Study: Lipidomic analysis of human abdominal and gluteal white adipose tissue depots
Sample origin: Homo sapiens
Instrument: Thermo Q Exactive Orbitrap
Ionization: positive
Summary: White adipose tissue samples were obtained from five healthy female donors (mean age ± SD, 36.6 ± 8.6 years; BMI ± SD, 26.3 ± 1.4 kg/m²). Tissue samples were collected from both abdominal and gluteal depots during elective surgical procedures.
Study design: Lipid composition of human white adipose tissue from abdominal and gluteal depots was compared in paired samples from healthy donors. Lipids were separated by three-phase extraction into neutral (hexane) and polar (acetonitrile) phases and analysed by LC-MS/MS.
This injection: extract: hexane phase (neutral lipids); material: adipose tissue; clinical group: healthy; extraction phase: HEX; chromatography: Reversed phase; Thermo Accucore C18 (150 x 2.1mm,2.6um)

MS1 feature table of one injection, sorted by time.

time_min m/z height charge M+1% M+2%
16.08 251.201 2.0e5 - - -
16.08 943.737 2.0e5 - - -
16.08 270.978 1.9e5 - - -
16.08 493.425 1.9e5 - - -
16.08 439.151 1.8e5 - - -
16.08 493.123 1.5e5 - - -
16.08 521.457 1.4e5 - - -
16.08 309.205 1.1e5 - - -
16.12 817.633 9.3e5 1 52 -
16.12 874.749 3.4e5 - - -
16.12 465.394 1.9e5 - - -
16.12 354.895 1.6e5 - - -
16.12 954.776 1.3e5 - - -
16.12 854.742 1.1e5 - - -
16.12 571.461 1.1e5 - - -
16.17 705.543 9.7e5 1 45 -
16.17 937.750 4.2e5 1 67 -
16.17 780.670 3.0e5 1 54 -
16.17 833.606 2.5e5 - - -
16.17 267.172 1.5e5 - - -
16.17 308.279 1.1e5 - - -
16.21 932.790 1.2e6 1 70 32
16.21 883.678 5.4e5 1 64 -
16.21 801.681 2.1e5 - - -
16.21 519.441 1.6e5 - - -
16.21 275.258 1.4e5 - - -
16.21 824.769 1.4e5 - - -
16.21 641.839 1.4e5 - - -
16.21 754.654 1.3e5 - - -
16.21 388.343 1.2e5 - - -
16.26 772.645 1.1e6 1 51 -
16.26 498.902 5.0e5 - - -
16.26 935.709 4.5e5 1 60 -
16.26 777.600 4.0e5 - - -
16.26 636.629 3.5e5 - - -
16.26 583.880 1.9e5 - - -
16.26 809.705 1.4e5 - - -
16.26 491.410 1.4e5 - - -
16.26 871.668 1.2e5 - - -
16.26 412.853 1.1e5 - - -
16.26 644.495 1.1e5 - - -
16.30 911.736 6.4e5 1 50 -
16.30 835.604 3.0e5 - - -
16.30 857.663 2.9e5 1 53 -
16.30 736.714 2.1e5 1 57 -
16.30 529.462 1.8e5 - - -
16.30 736.591 1.6e5 - - -
16.30 927.704 1.1e5 - - -
16.30 269.248 1.1e5 - - -
16.30 626.536 1.0e5 - - -
16.35 824.676 5.5e5 1 58 -
16.35 936.822 3.1e5 - - -
16.35 255.232 1.0e5 - - -
16.39 909.694 6.6e5 1 63 -
16.39 746.630 4.9e5 1 66 -
16.39 880.759 3.6e5 - - -
16.39 476.329 1.1e5 - - -
16.44 798.661 1.4e6 1 55 -
16.44 369.125 4.9e5 - - -
16.44 803.616 4.9e5 - - -
16.44 806.686 3.2e5 - - -
16.44 437.363 2.2e5 - - -
16.44 805.631 1.6e5 - - -
16.44 463.378 1.2e5 - - -
16.44 304.155 1.2e5 - - -
16.44 931.777 1.1e5 - - -
16.44 830.688 9.8e4 - - -
16.48 881.761 3.7e5 1 48 -
16.48 910.804 2.6e5 - - -
16.48 861.623 2.0e5 - - -
16.48 615.456 1.2e5 - - -
16.48 312.326 1.2e5 - - -
16.53 956.791 2.7e5 1 55 -
16.53 857.713 2.6e5 - - -
16.53 853.767 2.1e5 - - -
16.53 938.782 1.8e5 - - -
16.53 824.732 1.2e5 - - -
16.53 272.945 1.0e5 - - -
16.57 843.648 1.1e6 1 63 -
16.57 859.621 2.6e5 - - -
16.57 331.002 2.5e5 - - -
16.57 846.754 1.0e5 - - -
16.62 843.727 1.2e6 1 27 -
16.62 279.159 8.2e5 - - -
16.62 656.632 5.1e5 1 48 -
16.62 832.702 5.1e5 1 54 -
16.62 807.689 2.1e5 - - -
16.62 838.627 1.8e5 - - -
16.62 483.409 1.5e5 - - -
16.66 869.663 1.2e6 1 64 -
16.66 885.637 4.0e5 1 60 63
16.66 294.939 3.1e5 - - -
16.66 855.703 2.9e5 - - -
16.66 931.816 2.5e5 - - -
16.66 837.662 1.8e5 - - -
16.71 890.724 1.0e6 1 62 -
16.71 895.680 5.1e5 1 61 -
16.71 881.719 5.1e5 - - -
16.71 902.780 4.7e5 1 67 -
16.71 540.469 4.5e5 1 52 -
16.71 833.606 3.9e5 1 64 -
16.71 907.734 3.2e5 - - -
16.71 422.882 1.7e5 - - -
16.71 259.133 1.6e5 - - -
16.76 745.574 3.5e5 1 48 -
16.76 911.652 1.5e5 - - -
16.76 416.374 1.1e5 - - -
16.80 565.603 2.6e5 - - -
16.80 298.347 1.3e5 - - -
16.85 703.584 8.3e5 1 46 -
16.85 313.144 8.0e5 - - -
16.85 420.885 4.9e5 - - -
16.85 797.606 4.1e5 1 52 -
16.85 410.857 1.7e5 - - -
16.85 549.508 1.1e5 - - -
16.89 650.644 9.3e5 1 53 -
16.89 327.078 9.0e5 1 20 -
16.89 362.927 7.7e5 - - -
16.89 732.616 7.2e5 - - -
16.89 672.626 6.4e5 - - -
16.89 737.573 5.0e5 - - -
16.89 771.590 4.3e5 1 49 -
16.89 352.898 4.0e5 - - -
16.89 311.929 1.8e5 - - -
16.89 831.646 1.7e5 - - -
16.89 252.189 1.4e5 - - -
16.89 273.185 1.3e5 - - -
16.89 336.129 1.1e5 - - -
16.89 422.326 1.1e5 - - -
16.94 1083.327 7.8e5 1 71 52
16.94 1082.327 6.8e5 - - -
16.94 566.889 3.6e5 - - -
16.94 945.751 3.5e5 - - -
16.94 379.917 2.9e5 - - -
16.94 856.704 2.5e5 - - -
16.94 827.696 2.2e5 - - -
16.98 327.008 7.8e5 - - -
16.98 913.722 7.2e5 1 68 -
16.98 921.694 4.6e5 1 68 -
16.98 940.796 4.2e5 - - -
16.98 875.768 3.4e5 - - -
16.98 251.000 1.5e5 - - -
16.98 937.667 1.4e5 - - -
16.98 256.962 1.3e5 - - -
16.98 692.835 1.2e5 - - -
17.03 916.739 1.1e6 1 62 -
17.03 913.666 9.3e5 1 61 -
17.03 251.047 4.9e5 - - -
17.03 886.697 2.5e5 - - -
17.03 556.861 2.3e5 - - -
17.03 314.147 2.0e5 - - -
17.03 922.832 1.4e5 - - -
17.08 807.647 1.3e6 1 56 13
17.08 887.652 9.4e5 1 63 -
17.08 430.914 8.8e5 - - -
17.08 876.765 7.5e5 1 65 -
17.08 833.663 6.9e5 1 59 -
17.08 939.735 4.3e5 1 63 -
17.08 887.708 3.2e5 - - -
17.08 883.776 3.1e5 - - -
17.08 823.623 2.6e5 - - -
17.08 624.848 1.7e5 - - -
17.12 947.709 4.4e5 1 67 -
17.16 942.754 1.4e6 1 61 -
17.16 908.790 6.9e5 1 50 26
17.16 844.707 5.2e5 - - -
17.16 845.719 5.1e5 - - -
17.16 882.772 1.8e5 - - -
17.21 944.827 1.1e6 - - -
17.21 937.724 9.8e5 1 71 -
17.21 850.750 6.6e5 1 51 -
17.21 852.708 4.6e5 1 60 -
17.21 857.761 3.4e5 - - -
17.21 941.798 3.2e5 - - -
17.21 795.722 2.2e5 - - -
17.26 521.457 1.4e6 1 38 -
17.26 764.619 8.7e5 - - -
17.26 547.472 8.4e5 - - -
17.26 452.322 6.7e5 - - -
17.26 828.593 3.9e5 - - -
17.26 827.590 3.6e5 - - -
17.26 922.597 1.7e5 - - -
17.26 949.782 1.5e5 - - -
17.30 808.703 1.4e6 1 47 29
17.30 877.806 7.8e5 - - -
17.30 573.489 5.9e5 - - -
17.30 943.814 5.2e5 - - -
17.30 601.520 3.4e5 1 44 -
17.30 878.727 3.4e5 - - -
17.30 905.608 2.8e5 - - -
17.30 403.233 2.5e5 - - -
17.30 801.575 2.4e5 - - -
17.30 531.408 1.4e5 - - -
17.34 765.753 6.6e5 - - -
17.34 764.734 6.5e5 - - -
17.34 738.716 6.3e5 - - -
17.34 549.488 5.5e5 - - -
17.34 854.608 4.9e5 1 56 -
17.34 853.608 3.5e5 - - -
17.34 908.737 2.1e5 - - -
17.34 396.367 2.1e5 - - -
17.34 674.412 1.9e5 - - -
17.34 831.646 1.6e5 - - -
17.39 467.410 1.4e6 1 36 -
17.39 519.441 1.2e6 1 46 -
17.39 495.442 9.4e5 - - -
17.39 465.394 9.2e5 1 42 -
17.39 790.790 6.1e5 - - -
17.39 934.806 3.7e5 1 73 -
17.39 474.307 3.5e5 - - -
17.39 821.730 3.0e5 - - -
17.39 931.621 3.0e5 - - -
17.39 936.767 2.4e5 - - -
17.43 880.737 8.5e5 - - -
17.43 439.379 8.5e5 - - -
17.43 835.720 8.2e5 - - -
17.43 930.812 8.1e5 1 67 -
17.43 733.575 7.9e5 1 51 -
17.43 575.504 6.2e5 1 41 -
17.43 545.457 5.1e5 1 55 -
17.43 782.685 4.0e5 1 64 -
17.43 880.627 4.0e5 1 60 -
17.43 548.476 3.4e5 - - -
17.43 773.667 3.0e5 - - -
17.43 540.448 3.0e5 - - -
17.43 615.456 1.8e5 - - -
17.43 314.269 1.7e5 - - -
17.47 764.750 1.3e6 - - -
17.47 889.650 1.1e6 - - -
17.47 907.815 8.7e5 - - -
17.47 523.473 5.0e5 - - -
17.47 764.583 4.3e5 - - -
17.47 879.622 4.0e5 - - -
17.47 805.634 4.0e5 - - -
17.47 948.776 2.8e5 - - -
17.47 766.589 2.7e5 - - -
17.47 935.766 2.3e5 - - -
17.47 277.128 1.8e5 - - -
17.52 491.410 9.4e5 1 31 -
17.52 749.563 4.5e5 - - -
17.52 937.777 3.8e5 1 58 -
17.52 618.349 3.2e5 - - -
17.52 816.833 3.0e5 - - -
17.52 957.638 2.8e5 - - -
17.52 550.492 2.7e5 - - -
17.52 853.766 2.5e5 - - -
17.52 342.373 1.7e5 - - -
17.56 968.771 1.2e6 1 62 -
17.56 932.829 1.0e6 1 67 -
17.56 842.657 9.1e5 1 51 -
17.56 880.794 5.6e5 1 66 -
17.56 858.718 5.1e5 - - -
17.56 906.641 4.6e5 1 49 -
17.56 983.653 2.9e5 - - -
17.56 291.253 2.1e5 - - -
17.61 829.711 1.4e6 - - -
17.61 915.667 9.4e5 1 73 -
17.61 863.691 8.8e5 - - -
17.61 816.605 5.6e5 - - -
17.61 859.678 4.0e5 - - -
17.61 904.745 2.7e5 - - -
17.61 599.503 2.5e5 - - -
17.61 483.409 2.3e5 - - -
17.61 816.562 2.2e5 - - -
17.61 833.703 1.9e5 - - -
17.65 834.717 1.4e6 - - -
17.65 842.807 1.2e6 1 64 -
17.65 816.772 1.1e6 1 59 -
17.65 842.790 1.0e6 1 60 -
17.65 909.750 8.8e5 - - -
17.65 774.663 5.3e5 - - -
17.65 799.683 4.4e5 - - -
17.65 865.695 3.1e5 - - -
17.65 365.106 2.9e5 - - -
17.65 634.877 2.4e5 - - -
17.65 759.222 2.3e5 - - -
17.65 908.823 1.8e5 - - -
17.65 280.163 1.6e5 - - -
17.69 1156.348 7.7e5 1 104 109
17.69 942.810 6.9e5 - - -
17.69 932.655 2.9e5 1 70 -
17.69 941.797 2.0e5 - - -
17.69 600.468 1.8e5 - - -
17.69 281.248 1.7e5 - - -
17.69 879.820 1.4e5 - - -
17.74 868.651 1.1e6 - - -
17.74 941.688 9.6e5 - - -
17.74 939.685 5.7e5 1 67 -
17.74 842.831 4.0e5 - - -
17.74 905.638 2.4e5 - - -
17.74 551.503 2.3e5 - - -
17.74 1051.642 1.9e5 - - -
17.74 257.190 1.7e5 - - -
17.78 913.766 8.4e5 - - -
17.78 887.649 6.5e5 - - -
17.78 269.211 3.1e5 - - -
17.78 597.488 2.7e5 - - -
17.78 288.922 2.4e5 - - -
17.78 518.431 1.8e5 - - -
17.78 584.474 1.7e5 - - -
17.83 878.779 1.4e6 1 57 -
17.83 861.640 6.1e5 - - -
17.83 914.673 4.0e5 - - -
17.87 942.756 9.4e5 1 70 -
17.87 959.672 2.5e5 - - -
17.87 396.367 2.5e5 - - -
17.87 408.369 2.4e5 - - -
17.87 255.232 1.4e5 - - -
17.91 945.830 8.7e5 - - -
17.91 799.624 8.1e5 1 68 29
17.91 967.698 7.5e5 1 62 -
17.91 773.606 7.1e5 1 58 -
17.91 894.847 6.6e5 1 69 -
17.91 603.534 6.5e5 1 44 -
17.91 852.764 3.8e5 - - -
17.91 941.751 3.2e5 - - -
17.91 283.263 2.5e5 - - -
17.91 1035.686 1.9e5 - - -
17.91 293.196 1.7e5 - - -
17.91 984.686 1.7e5 - - -
17.91 549.416 1.5e5 - - -
17.96 825.638 1.3e6 1 50 18
17.96 946.840 1.0e6 1 64 -
17.96 851.653 7.1e5 1 48 -
17.96 965.700 5.1e5 1 73 -
17.96 902.818 4.1e5 1 51 -
17.96 273.167 3.3e5 - - -
17.96 808.729 2.5e5 - - -
17.96 874.742 2.5e5 - - -
17.96 414.270 2.3e5 - - -
17.96 625.237 2.0e5 - - -
17.96 488.873 1.9e5 - - -
17.96 314.269 1.9e5 - - -
17.96 267.172 1.5e5 - - -
18.00 884.733 1.2e6 1 57 -
18.00 939.740 6.6e5 - - -
18.00 885.693 4.5e5 1 62 -
18.00 860.684 2.3e5 - - -
18.00 966.813 2.2e5 - - -
18.00 436.343 2.2e5 - - -
18.00 556.860 1.6e5 - - -
18.04 776.751 5.5e5 1 63 -
18.04 578.522 2.9e5 - - -
18.04 335.125 2.0e5 - - -
18.04 624.847 1.8e5 - - -
18.04 647.457 1.5e5 - - -
18.09 913.724 6.5e5 1 57 -
18.09 994.783 5.5e5 1 86 -
18.09 877.668 5.4e5 - - -
18.09 953.744 4.4e5 - - -
18.09 958.675 2.6e5 - - -
18.09 975.741 2.5e5 - - -
18.09 515.892 1.7e5 - - -
18.13 910.748 9.5e5 1 70 -
18.13 859.722 6.0e5 - - -
18.13 950.792 5.5e5 - - -
18.13 942.691 5.4e5 1 60 -
18.13 940.745 4.2e5 - - -
18.13 973.806 3.0e5 - - -
18.13 277.216 1.1e5 - - -
18.18 802.766 4.6e5 1 82 -
18.18 878.813 4.0e5 - - -
18.18 910.785 2.5e5 - - -
18.18 372.320 2.0e5 - - -
18.22 887.710 1.1e6 1 48 -
18.22 927.728 9.2e5 1 36 -
18.22 908.652 6.0e5 - - -
18.22 384.208 2.2e5 - - -
18.22 277.128 1.8e5 - - -
18.26 932.770 1.0e6 1 53 -
18.26 881.632 7.7e5 - - -
18.26 893.671 6.0e5 - - -
18.26 952.741 4.0e5 - - -
18.26 938.782 3.4e5 - - -
18.26 996.798 3.3e5 - - -
18.31 327.382 3.2e5 - - -
18.39 852.703 1.2e6 - - -
18.44 601.520 1.3e6 1 53 -
18.44 844.607 1.2e6 1 55 -
18.48 906.807 1.3e6 1 75 -
18.48 577.518 1.0e6 - - -
18.48 818.873 9.8e5 - - -
18.48 844.894 5.5e5 - - -
18.53 446.275 1.3e6 - - -
18.53 819.483 6.7e5 - - -
18.57 576.506 9.4e5 - - -
18.57 312.363 5.7e5 - - -
18.57 474.307 3.5e5 - - -
18.61 523.472 1.2e6 - - -
18.61 339.289 2.5e5 - - -
18.66 599.503 1.4e6 1 41 -
18.66 829.718 6.1e5 - - -
18.66 447.279 3.9e5 - - -
18.70 604.581 7.1e5 - - -
18.74 438.380 7.3e5 - - -
18.74 279.232 3.2e5 - - -
18.79 571.472 5.3e5 - - -
18.83 395.364 1.0e6 - - -
18.87 911.778 1.2e6 - - -
18.87 946.833 7.9e5 1 78 -
